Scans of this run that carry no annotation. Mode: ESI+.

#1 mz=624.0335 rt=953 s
[477.987]=5
[540.004]=12
[622.029]=100

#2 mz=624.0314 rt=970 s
[477.988]=4
[540.005]=12
[622.029]=100

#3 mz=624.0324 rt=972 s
[477.987]=5
[540.005]=13
[622.029]=100

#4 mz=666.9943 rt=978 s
[199.182]=12
[241.939]=10
[249.043]=12
[266.121]=11
[274.958]=10
[284.868]=10
[341.920]=10
[370.926]=12
[397.058]=10
[414.920]=10
[441.037]=10
[456.545]=11
[475.935]=11
[476.725]=10
[477.994]=10
[488.247]=12
[502.969]=11
[507.983]=11
[519.995]=11
[521.499]=12
[540.001]=29
[558.010]=10
[580.338]=10
[586.685]=11
[622.025]=100
[623.031]=26
[629.450]=11
[656.942]=12

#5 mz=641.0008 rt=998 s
[113.092]=37
[120.084]=40
[136.076]=33
[155.066]=39
[199.109]=53
[252.083]=38
[288.941]=35
[314.179]=37
[336.418]=38
[337.209]=34
[357.204]=39
[371.967]=40
[382.764]=42
[383.211]=37
[398.231]=57
[438.111]=45
[446.980]=36
[466.804]=33
[476.773]=33
[478.797]=33
[489.178]=33
[519.997]=34
[529.093]=34
[582.007]=63
[584.674]=40
[602.017]=100
[603.027]=43
[623.534]=38

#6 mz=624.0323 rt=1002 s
[477.988]=4
[540.004]=12
[622.029]=100

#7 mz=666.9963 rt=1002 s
[160.985]=7
[191.991]=6
[202.894]=7
[211.064]=6
[231.012]=7
[253.128]=7
[271.927]=7
[329.963]=6
[344.970]=7
[380.911]=6
[393.245]=7
[432.975]=6
[446.345]=7
[454.186]=6
[460.913]=6
[477.987]=8
[494.132]=8
[509.139]=6
[538.300]=7
[539.998]=8
[556.792]=6
[558.011]=8
[562.010]=8
[602.018]=11
[603.017]=7
[622.025]=100
[623.035]=12
[636.987]=7

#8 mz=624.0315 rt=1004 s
[477.988]=5
[540.005]=12
[622.029]=100

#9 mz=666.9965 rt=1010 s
[149.068]=6
[158.999]=9
[171.010]=6
[247.080]=7
[288.051]=6
[296.160]=7
[308.958]=6
[331.947]=6
[333.101]=7
[341.240]=6
[376.960]=6
[383.016]=6
[383.133]=6
[413.985]=10
[440.102]=5
[444.236]=5
[446.186]=6
[454.110]=7
[465.559]=6
[476.096]=6
[540.004]=21
[565.721]=7
[602.011]=12
[622.027]=100
[622.142]=6
[623.025]=14
[626.366]=6
[629.375]=6

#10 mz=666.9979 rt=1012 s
[147.107]=8
[246.968]=10
[296.197]=8
[324.240]=9
[328.953]=13
[331.228]=8
[334.001]=9
[344.907]=9
[362.816]=9
[388.041]=8
[415.762]=8
[415.971]=10
[479.015]=10
[532.757]=8
[540.005]=23
[542.025]=9
[558.011]=9
[558.628]=9
[564.917]=9
[590.964]=8
[602.016]=12
[620.678]=9
[621.828]=10
[621.971]=10
[622.026]=100
[622.163]=9
[623.030]=29
[623.261]=11

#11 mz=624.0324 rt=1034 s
[477.988]=5
[540.005]=11
[622.029]=100

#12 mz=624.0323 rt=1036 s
[477.987]=4
[540.005]=11
[622.029]=100

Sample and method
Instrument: maXis
Study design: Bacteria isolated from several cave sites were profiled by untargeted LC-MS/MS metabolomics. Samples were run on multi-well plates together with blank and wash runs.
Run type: blank
Project: Cave Bacteria Metabolic Profiling
